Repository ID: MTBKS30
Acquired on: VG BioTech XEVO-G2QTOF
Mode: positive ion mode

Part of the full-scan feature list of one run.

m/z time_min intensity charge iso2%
97.969 0.16 9.6e1 - -
97.965 0.28 5.8e1 - -
97.968 0.39 3.8e1 - -
111.008 1.27 3.9e1 - -
132.137 1.28 3.0e2 - -
68.996 1.30 3.0e1 - -
122.067 1.61 2.4e1 - -
121.061 1.68 2.2e2 - -
103.057 1.76 4.6e1 - -
103.053 1.80 1.0e2 - -
121.064 1.81 2.8e3 1 -
93.069 1.81 1.9e2 - -
138.091 1.81 1.2e2 - -
249.117 1.85 3.3e2 - -
178.051 1.85 2.8e2 - -
178.045 1.86 2.5e2 - -
151.075 2.04 6.9e2 - -
117.037 2.35 3.7e1 - -
279.135 2.39 6.2e2 - -
162.053 2.39 6.3e1 - -
234.113 2.42 9.7e2 - -
72.081 2.42 8.7e1 - -
145.027 2.49 3.1e2 - -
117.033 2.49 1.7e2 - -
163.038 2.50 1.3e3 1 -
160.036 2.50 3.9e2 - -
89.107 2.50 2.3e2 - -
252.149 2.50 7.0e1 - -
135.040 2.51 1.7e2 - -
193.050 2.70 1.4e3 - -
150.031 2.70 3.7e2 - -
159.092 2.79 6.1e1 - -
188.070 2.80 1.1e3 1 -
118.063 2.80 2.0e2 - -
163.036 2.92 4.5e1 - -
117.033 3.06 3.0e2 - -
89.038 3.06 2.8e2 - -
107.049 3.06 8.3e1 - -
118.035 3.06 6.3e1 - -
163.038 3.08 5.5e3 1 -
145.028 3.08 6.6e2 - -
163.043 3.43 8.9e1 - -
131.048 3.72 4.8e1 - -
122.025 3.86 9.8e1 - -
648.211 3.87 3.4e3 - -
630.201 3.87 1.8e3 1 -
650.222 3.87 3.9e2 - -
510.185 3.87 2.2e2 - -
121.065 3.92 2.9e2 - -
145.028 3.99 3.8e2 - -
121.065 4.03 1.5e2 - -
147.043 4.04 6.4e2 - -
284.127 4.04 9.4e2 - -
314.138 4.15 6.4e2 - -
177.054 4.15 4.8e2 - -
630.201 4.24 4.6e2 - -
122.027 4.56 1.0e2 - -
834.278 4.60 3.7e2 - -
473.171 4.66 9.9e1 - -
648.212 4.66 2.0e3 1 -
630.200 4.66 1.4e3 - -
509.180 4.66 1.3e3 1 7
512.191 4.66 8.9e1 - -
491.161 4.67 1.6e2 - -
492.167 4.67 1.0e2 - -
475.171 4.73 7.9e1 - -
510.195 4.78 2.0e2 - -
493.175 4.78 5.7e1 - -
122.026 4.79 5.3e2 - -
510.181 4.79 4.8e2 - -
509.179 4.79 4.4e2 - -
171.078 4.79 3.8e1 - -
649.213 4.79 3.2e3 1 -
122.023 4.79 5.0e2 - -
527.191 4.79 4.0e2 - -
510.176 4.80 3.2e2 - -
652.215 4.80 5.8e1 - -
509.192 4.83 4.0e2 - -
527.191 4.91 2.6e2 - -
463.169 5.06 5.3e1 - -
527.197 5.08 3.1e2 - -
509.180 5.15 2.1e3 1 6
179.085 5.15 5.7e1 - -
491.174 5.17 1.1e2 - -
159.081 5.29 7.5e1 - -
591.155 5.30 1.0e3 - -
493.186 5.30 5.7e2 - -
475.173 5.30 1.5e2 - -
451.167 5.30 1.3e2 - -
173.097 5.32 1.6e2 - -
511.192 5.34 5.5e2 - -
509.177 5.43 3.9e2 - -
491.170 5.43 8.9e1 - -
625.150 5.47 3.0e2 - -
626.159 5.47 2.1e2 - -
527.192 5.48 2.1e2 - -
509.186 5.48 1.7e2 - -
499.193 5.49 1.6e2 - -
510.183 5.50 3.4e1 - -
499.201 5.57 6.6e1 - -
